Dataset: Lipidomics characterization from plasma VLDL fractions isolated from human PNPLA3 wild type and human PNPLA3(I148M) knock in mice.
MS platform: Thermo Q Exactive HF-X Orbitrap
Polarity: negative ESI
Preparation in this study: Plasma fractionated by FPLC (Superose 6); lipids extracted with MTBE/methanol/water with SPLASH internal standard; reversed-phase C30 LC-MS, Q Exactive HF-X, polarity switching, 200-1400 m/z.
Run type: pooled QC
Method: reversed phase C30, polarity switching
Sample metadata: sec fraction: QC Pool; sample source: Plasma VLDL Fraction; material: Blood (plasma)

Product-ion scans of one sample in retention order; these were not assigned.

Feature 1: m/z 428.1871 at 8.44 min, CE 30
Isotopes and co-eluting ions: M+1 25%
strong (>30%): 302.603 214.540 214.527 115.920
medium (5-30%): 217.434 198.853 87.626 74.240 73.773 72.429 70.385 70.382

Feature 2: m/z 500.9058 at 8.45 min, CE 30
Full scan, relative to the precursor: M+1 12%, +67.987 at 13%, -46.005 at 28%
strong (>30%): 211.910
medium (5-30%): 355.087 338.347 204.076 192.106 140.074 55.037

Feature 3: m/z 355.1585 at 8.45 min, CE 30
strong (>30%): 355.158 116.927 99.925
medium (5-30%): 211.908 138.138 115.920 89.085 62.918

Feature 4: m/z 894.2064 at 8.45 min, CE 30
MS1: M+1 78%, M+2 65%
strong (>30%): 777.137 669.533 190.187 161.179 131.962 107.896 67.918

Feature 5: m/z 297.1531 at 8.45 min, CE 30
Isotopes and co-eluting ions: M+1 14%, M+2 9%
strong (>30%): 297.153
weak (<5%): 281.016 190.971 185.187 178.146 130.961 65.031

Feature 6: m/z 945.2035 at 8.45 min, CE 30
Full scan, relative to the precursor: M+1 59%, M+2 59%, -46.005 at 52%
strong (>30%): 812.619 649.944 590.210 583.572 527.629 259.107 127.893 112.985

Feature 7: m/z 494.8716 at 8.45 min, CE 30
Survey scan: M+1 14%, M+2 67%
strong (>30%): 477.538 468.006 463.118 232.742 200.780 156.959 147.070 108.031 59.013

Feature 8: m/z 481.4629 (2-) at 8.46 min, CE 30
strong (>30%): 481.462 302.594
medium (5-30%): 751.644 702.632 617.514 402.892 162.523 148.683 142.586 139.111 124.887 117.057 102.807 97.530

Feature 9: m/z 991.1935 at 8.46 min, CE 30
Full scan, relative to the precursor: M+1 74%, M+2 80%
strong (>30%): 737.109 638.572 567.391 503.124 360.370 190.185 162.125 115.920 100.932 97.947

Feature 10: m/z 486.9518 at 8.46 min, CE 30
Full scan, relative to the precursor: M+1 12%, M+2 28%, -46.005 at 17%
strong (>30%): 322.312 315.296 274.716 151.977 113.125

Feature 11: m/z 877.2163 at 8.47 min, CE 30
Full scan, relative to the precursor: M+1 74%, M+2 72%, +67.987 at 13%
strong (>30%): 223.028 210.229 165.040 91.021
medium (5-30%): 556.766 423.244 417.759 297.048 239.059 210.217 156.805 149.008
weak (<5%): 275.911

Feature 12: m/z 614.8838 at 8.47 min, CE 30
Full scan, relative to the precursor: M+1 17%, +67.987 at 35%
strong (>30%): 600.919 500.590 345.973 325.350 311.972 119.024 91.995 59.090

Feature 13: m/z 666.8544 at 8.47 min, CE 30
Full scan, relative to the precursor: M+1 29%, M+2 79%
strong (>30%): 210.267 158.975 115.920 100.932
medium (5-30%): 588.770 332.210 307.775 164.864 136.050 118.016 117.873 104.110

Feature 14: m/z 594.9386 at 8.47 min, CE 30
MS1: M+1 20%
strong (>30%): 536.785 526.220 429.957 384.456 359.429 279.847 257.288 162.142 102.046 100.933

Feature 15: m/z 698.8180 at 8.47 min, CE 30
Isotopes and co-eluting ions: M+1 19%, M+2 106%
strong (>30%): 406.238 385.459 293.057 227.286 158.975 115.920 106.034 100.933 95.947 58.893

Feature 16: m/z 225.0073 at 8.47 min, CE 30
strong (>30%): 225.007
medium (5-30%): 208.975 155.017 96.915

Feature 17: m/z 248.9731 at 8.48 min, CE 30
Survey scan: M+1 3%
strong (>30%): 248.973
weak (<5%): 249.004 248.949 248.900

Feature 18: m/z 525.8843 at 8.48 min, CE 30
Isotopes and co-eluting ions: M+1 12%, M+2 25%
strong (>30%): 497.978 180.079 107.055 62.952 56.002

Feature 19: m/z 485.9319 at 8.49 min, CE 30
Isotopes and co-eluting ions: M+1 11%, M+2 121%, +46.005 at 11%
strong (>30%): 61.987
medium (5-30%): 409.466 260.992 255.266 199.779 187.183 162.122 147.080 62.041

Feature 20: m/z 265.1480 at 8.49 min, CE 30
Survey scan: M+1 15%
strong (>30%): 265.148
medium (5-30%): 255.950 173.091 96.959
weak (<5%): 122.100 85.910 75.975 55.906

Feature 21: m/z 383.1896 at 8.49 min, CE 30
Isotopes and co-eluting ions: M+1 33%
strong (>30%): 383.190 116.928 59.013
medium (5-30%): 166.966 124.929 115.920 112.897 99.925 92.984 55.011

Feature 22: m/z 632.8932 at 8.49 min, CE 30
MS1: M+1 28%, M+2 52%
strong (>30%): 214.206 214.196
medium (5-30%): 604.017 547.498 445.294 445.095 374.279 372.940 369.651 230.952 229.955 226.218 135.174 115.919

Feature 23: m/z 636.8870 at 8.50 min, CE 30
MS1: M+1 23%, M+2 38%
strong (>30%): 603.503 464.339 365.267 167.025 115.920 113.018 100.933

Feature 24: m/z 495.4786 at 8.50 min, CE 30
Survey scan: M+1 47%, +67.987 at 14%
strong (>30%): 495.480 483.889 481.013 467.883 319.877 306.190 190.056 171.887 121.013 61.980 59.013

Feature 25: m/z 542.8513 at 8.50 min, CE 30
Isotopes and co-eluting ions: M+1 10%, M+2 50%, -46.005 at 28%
strong (>30%): 458.696 455.362 348.345 334.089 328.955 269.072 244.776 242.121 185.111 115.942 104.857 94.941 81.073

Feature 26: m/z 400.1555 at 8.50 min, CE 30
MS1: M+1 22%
strong (>30%): 297.031 206.935 197.233 117.847 105.057 102.970 81.875

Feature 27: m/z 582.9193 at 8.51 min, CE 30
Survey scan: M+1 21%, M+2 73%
strong (>30%): 210.189
medium (5-30%): 510.680 290.242 248.227 210.200 192.226 115.920 100.932

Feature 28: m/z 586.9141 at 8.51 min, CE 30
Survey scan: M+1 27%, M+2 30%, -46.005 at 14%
strong (>30%): 441.375 165.911 142.812 123.162 97.035 53.002

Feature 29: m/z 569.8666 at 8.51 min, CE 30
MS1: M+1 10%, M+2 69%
strong (>30%): 540.145 446.869 381.136 375.340 280.846 277.308 260.170 253.243 200.807 167.081 61.987
medium (5-30%): 336.741 224.030 74.109

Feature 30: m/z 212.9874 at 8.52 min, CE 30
strong (>30%): 168.989 128.009
medium (5-30%): 166.993 124.003 118.923 112.985 68.995
weak (<5%): 204.179 126.102 117.868 64.936

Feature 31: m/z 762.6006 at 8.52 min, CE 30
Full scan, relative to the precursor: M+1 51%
strong (>30%): 61.987
medium (5-30%): 307.128 242.085 229.800 211.917 178.022 142.023 82.069

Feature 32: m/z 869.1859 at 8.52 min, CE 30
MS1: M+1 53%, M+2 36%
strong (>30%): 770.908 708.688 701.035 549.555 354.384 306.025 296.120 234.832 192.093 162.099 147.076 117.862 105.005 73.072

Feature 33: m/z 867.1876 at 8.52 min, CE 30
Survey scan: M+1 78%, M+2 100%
strong (>30%): 806.093 793.875 571.296 564.664 469.220 466.571 175.060 137.918

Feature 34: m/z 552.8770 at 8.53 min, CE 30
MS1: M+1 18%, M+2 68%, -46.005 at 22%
strong (>30%): 442.670 439.200 352.079 343.087 212.792 183.919 159.141 107.845

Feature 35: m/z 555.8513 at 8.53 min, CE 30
strong (>30%): 415.159 399.308 223.881 155.175 143.905 87.914 84.020 61.987

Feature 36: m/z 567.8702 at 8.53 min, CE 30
strong (>30%): 471.087 349.219 173.047 157.165 61.987 53.947

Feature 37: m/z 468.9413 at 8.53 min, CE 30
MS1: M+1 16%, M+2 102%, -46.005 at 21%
strong (>30%): 211.090 211.077
medium (5-30%): 405.354 338.868 296.979 272.152 186.126 162.098 109.854 86.949 61.972

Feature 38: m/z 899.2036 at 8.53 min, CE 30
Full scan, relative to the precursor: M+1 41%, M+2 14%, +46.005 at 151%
strong (>30%): 700.727 642.380 566.525 533.093 481.107 443.718 411.121 402.409 295.310 238.900 162.176 91.047 89.944 72.929

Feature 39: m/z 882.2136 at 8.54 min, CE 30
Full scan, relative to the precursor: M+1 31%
strong (>30%): 578.535 502.905 362.873 225.025

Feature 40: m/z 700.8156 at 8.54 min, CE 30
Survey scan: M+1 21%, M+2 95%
strong (>30%): 354.058 198.768 158.975 151.002 128.053 116.952 115.920 103.084 100.933 97.036 60.077

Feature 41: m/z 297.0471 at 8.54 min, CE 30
strong (>30%): 297.047 281.016
medium (5-30%): 270.754 264.984 239.304 232.924 191.775 180.136 162.074 153.960 139.179 130.050 78.025

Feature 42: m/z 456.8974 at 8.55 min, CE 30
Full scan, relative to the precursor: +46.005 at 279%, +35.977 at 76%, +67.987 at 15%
strong (>30%): 210.193
medium (5-30%): 446.206 383.284 259.269 210.183 197.204 93.999 75.039
weak (<5%): 137.084

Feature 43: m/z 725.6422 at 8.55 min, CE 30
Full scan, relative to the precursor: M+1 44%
strong (>30%): 507.294 498.481 331.687 157.874 154.837 125.890 91.928 72.923 57.011 56.068

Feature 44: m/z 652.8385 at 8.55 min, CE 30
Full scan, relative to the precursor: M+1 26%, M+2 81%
strong (>30%): 569.902 406.664 403.652 198.881 158.974 115.920 100.932
medium (5-30%): 205.099 59.975

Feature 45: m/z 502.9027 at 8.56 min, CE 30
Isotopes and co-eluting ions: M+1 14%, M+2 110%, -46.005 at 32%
strong (>30%): 212.113 212.100
medium (5-30%): 438.484 424.739 311.818 299.762

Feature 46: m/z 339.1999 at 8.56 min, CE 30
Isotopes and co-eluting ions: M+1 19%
strong (>30%): 339.200
weak (<5%): 324.237 313.743 173.820 156.909 138.089

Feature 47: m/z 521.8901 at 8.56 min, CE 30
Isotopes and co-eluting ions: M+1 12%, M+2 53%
strong (>30%): 61.987
medium (5-30%): 432.692 416.100 372.805 322.395 299.095 273.069 54.920

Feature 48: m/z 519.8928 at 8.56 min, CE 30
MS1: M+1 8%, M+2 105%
strong (>30%): 212.803 61.987
medium (5-30%): 421.810 384.244 304.150 270.243 257.057 220.750 212.813 171.086 160.989 51.953

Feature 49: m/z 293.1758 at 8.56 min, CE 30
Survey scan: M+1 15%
strong (>30%): 293.179 236.105 221.154
medium (5-30%): 220.146 193.159

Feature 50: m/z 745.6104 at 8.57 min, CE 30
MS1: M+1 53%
strong (>30%): 210.884 210.872
medium (5-30%): 593.385 588.393 403.347 333.926 194.172 161.049 142.025 138.941 113.940 65.995

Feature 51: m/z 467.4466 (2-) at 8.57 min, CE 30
strong (>30%): 467.446 212.889
medium (5-30%): 873.755 533.316 494.597 437.433 423.421 372.996 332.893 302.604 276.265 212.879 118.831 76.530

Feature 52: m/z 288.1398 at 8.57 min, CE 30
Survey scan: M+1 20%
strong (>30%): 245.085 210.213 210.200
medium (5-30%): 277.867 262.267 210.192 202.030 178.232 161.114 154.894 122.903 115.920 73.958 61.008

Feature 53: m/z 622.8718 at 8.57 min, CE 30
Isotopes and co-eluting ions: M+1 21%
strong (>30%): 210.423
medium (5-30%): 526.995 302.603 237.852 231.479 201.715 112.549 84.733 84.310 81.331 77.658 71.260 65.128 51.657

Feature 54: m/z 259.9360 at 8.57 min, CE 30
strong (>30%): 259.936
medium (5-30%): 102.871 66.099

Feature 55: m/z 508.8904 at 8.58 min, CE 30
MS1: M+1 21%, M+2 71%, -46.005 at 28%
strong (>30%): 302.593 210.585 210.573
medium (5-30%): 177.626 91.021 81.857 64.303 61.809 53.907 52.800

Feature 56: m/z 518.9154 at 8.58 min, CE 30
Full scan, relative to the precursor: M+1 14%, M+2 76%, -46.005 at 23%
strong (>30%): 214.838 170.036 162.084 113.084 95.956 69.044 61.987

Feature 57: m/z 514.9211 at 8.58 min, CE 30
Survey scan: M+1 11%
strong (>30%): 418.066 404.798 357.051 353.108 289.100 237.275 203.087 144.909 128.934 69.096 54.981 52.956

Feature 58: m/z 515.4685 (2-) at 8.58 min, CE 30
strong (>30%): 302.603 214.540 210.594
medium (5-30%): 700.256 619.457 589.200 570.477 475.375 213.627 210.584 140.396 122.346 97.912 86.969

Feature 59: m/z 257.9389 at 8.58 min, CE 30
strong (>30%): 257.939
weak (<5%): 239.864 128.009 110.946 67.074

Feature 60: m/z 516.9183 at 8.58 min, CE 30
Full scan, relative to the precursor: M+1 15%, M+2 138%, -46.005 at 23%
strong (>30%): 480.350 466.359 456.548 445.270 293.007 167.989 162.082 140.002 112.064 82.934 65.987
